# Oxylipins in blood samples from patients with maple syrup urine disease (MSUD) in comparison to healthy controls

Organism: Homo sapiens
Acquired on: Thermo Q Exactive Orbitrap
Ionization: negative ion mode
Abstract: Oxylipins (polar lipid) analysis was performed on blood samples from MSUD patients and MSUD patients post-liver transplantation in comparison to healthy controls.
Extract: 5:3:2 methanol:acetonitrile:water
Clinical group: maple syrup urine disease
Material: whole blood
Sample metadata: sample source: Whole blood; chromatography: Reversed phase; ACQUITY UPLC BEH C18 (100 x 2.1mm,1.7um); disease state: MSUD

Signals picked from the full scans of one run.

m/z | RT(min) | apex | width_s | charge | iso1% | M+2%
140.034 | 1.74 | 6.7e4 | 2 | - | - | -
225.099 | 1.74 | 6.3e4 | 4 | - | - | -
194.093 | 1.75 | 5.7e5 | 29 | 1 | 12 | -
138.066 | 1.75 | 5.5e5 | 29 | - | - | -
167.082 | 1.75 | 4.7e5 | 62 | - | - | -
176.082 | 1.75 | 3.9e5 | 64 | - | - | -
189.077 | 1.75 | 3.4e5 | 27 | - | - | -
152.045 | 1.75 | 3.3e5 | 24 | - | - | -
164.046 | 1.75 | 3.3e5 | 27 | - | - | -
191.093 | 1.75 | 3.3e5 | 30 | - | - | -
177.077 | 1.75 | 3.2e5 | 29 | - | - | -
135.055 | 1.75 | 3.1e5 | 39 | - | - | -
144.056 | 1.75 | 2.5e5 | 30 | - | - | -
188.082 | 1.75 | 2.2e5 | 28 | - | - | -
201.087 | 1.75 | 2.0e5 | 51 | - | - | -
193.072 | 1.75 | 1.9e5 | 22 | - | - | -
120.019 | 1.75 | 1.5e5 | 26 | - | - | -
251.115 | 1.75 | 1.5e5 | 28 | - | - | -
195.088 | 1.75 | 1.2e5 | 26 | - | - | -
156.077 | 1.75 | 1.2e5 | 57 | - | - | -
199.072 | 1.75 | 1.2e5 | 27 | - | - | -
176.046 | 1.75 | 1.0e5 | 24 | - | - | -
232.109 | 1.75 | 9.5e4 | 27 | - | - | -
232.084 | 1.75 | 8.1e4 | 8 | - | - | -
248.115 | 1.75 | 7.8e4 | 10 | - | - | -
197.807 | 1.75 | 7.6e4 | 7 | - | - | -
277.131 | 1.75 | 7.4e4 | 14 | - | - | -
158.035 | 1.75 | 7.2e4 | 9 | - | - | -
109.003 | 1.75 | 7.1e4 | 4 | - | - | -
241.109 | 1.75 | 6.8e4 | 2 | - | - | -
156.040 | 1.75 | 6.7e4 | 8 | - | - | -
154.897 | 1.75 | 6.3e4 | 4 | - | - | -
204.966 | 1.75 | 6.2e4 | 7 | - | - | -
147.956 | 1.75 | 5.7e4 | 4 | - | - | -
179.082 | 1.76 | 2.7e5 | 62 | - | - | -
610.419 | 1.76 | 1.5e5 | 3 | - | - | -
196.072 | 1.76 | 1.4e5 | 25 | - | - | -
173.046 | 1.76 | 1.3e5 | 21 | - | - | -
155.892 | 1.76 | 1.2e5 | 43 | - | - | -
168.040 | 1.76 | 9.1e4 | 20 | - | - | -
149.054 | 1.76 | 8.9e4 | 23 | - | - | -
239.115 | 1.76 | 6.5e4 | 11 | - | - | -
158.045 | 1.76 | 6.3e4 | 4 | - | - | -
234.099 | 1.76 | 6.1e4 | 5 | - | - | -
102.018 | 1.76 | 6.0e4 | 7 | - | - | -
131.035 | 1.76 | 4.4e5 | 28 | - | - | -
175.062 | 1.76 | 4.0e5 | 24 | - | - | -
190.098 | 1.76 | 3.7e5 | 65 | - | - | -
203.093 | 1.76 | 3.3e5 | 31 | - | - | -
119.034 | 1.76 | 3.2e5 | 20 | - | - | -
149.046 | 1.76 | 3.1e5 | 24 | - | - | -
126.030 | 1.76 | 2.8e5 | 27 | - | - | -
132.922 | 1.76 | 2.4e5 | 243 | - | - | -
192.077 | 1.76 | 2.4e5 | 28 | - | - | -
164.947 | 1.76 | 1.7e5 | 153 | - | - | -
191.057 | 1.76 | 1.3e5 | 25 | - | - | -
240.099 | 1.76 | 1.2e5 | 26 | - | - | -
190.061 | 1.76 | 1.0e5 | 26 | - | - | -
171.027 | 1.76 | 9.9e4 | 33 | - | - | -
214.073 | 1.76 | 8.6e4 | 19 | - | - | -
158.071 | 1.76 | 8.3e4 | 27 | - | - | -
104.024 | 1.76 | 8.1e4 | 25 | - | - | -
139.907 | 1.76 | 7.6e4 | 30 | - | - | -
147.044 | 1.76 | 7.5e4 | 4 | - | - | -
220.084 | 1.76 | 7.1e4 | 9 | - | - | -
202.083 | 1.76 | 5.8e4 | 3 | - | - | -
118.040 | 1.77 | 4.3e5 | 29 | - | - | -
198.088 | 1.77 | 3.5e5 | 62 | - | - | -
178.061 | 1.77 | 2.8e5 | 26 | - | - | -
221.104 | 1.77 | 2.5e5 | 29 | - | - | -
220.109 | 1.77 | 2.4e5 | 27 | - | - | -
163.087 | 1.77 | 2.3e5 | 62 | - | - | -
146.035 | 1.77 | 1.9e5 | 24 | - | - | -
110.043 | 1.77 | 1.9e5 | 32 | - | - | -
195.077 | 1.77 | 1.6e5 | 40 | - | - | -
185.092 | 1.77 | 1.5e5 | 60 | - | - | -
205.073 | 1.77 | 1.5e5 | 19 | - | - | -
137.046 | 1.77 | 1.5e5 | 22 | - | - | -
184.072 | 1.77 | 1.4e5 | 25 | - | - | -
149.034 | 1.77 | 1.2e5 | 25 | - | - | -
136.893 | 1.77 | 1.1e5 | 7 | - | - | -
238.120 | 1.77 | 1.0e5 | 40 | - | - | -
182.056 | 1.77 | 1.0e5 | 28 | - | - | -
204.088 | 1.77 | 1.0e5 | 29 | - | - | -
218.104 | 1.77 | 1.0e5 | 28 | - | - | -
161.071 | 1.77 | 9.7e4 | 39 | - | - | -
228.099 | 1.77 | 9.0e4 | 34 | - | - | -
181.072 | 1.77 | 8.8e4 | 25 | - | - | -
156.056 | 1.77 | 8.5e4 | 25 | - | - | -
369.022 | 1.77 | 8.1e4 | 18 | - | - | -
217.073 | 1.77 | 7.1e4 | 12 | - | - | -
322.887 | 1.77 | 6.9e4 | 26 | - | - | -
131.060 | 1.77 | 1.2e5 | 28 | - | - | -
310.931 | 1.77 | 5.4e4 | 4 | - | - | -
146.960 | 1.78 | 5.6e5 | 66 | - | - | -
193.926 | 1.78 | 3.7e5 | 140 | - | - | -
146.922 | 1.78 | 3.5e5 | 143 | - | - | -
192.928 | 1.78 | 3.1e5 | 145 | - | - | -
480.797 | 1.78 | 2.5e5 | 44 | - | - | -
147.920 | 1.78 | 1.8e5 | 105 | - | - | -
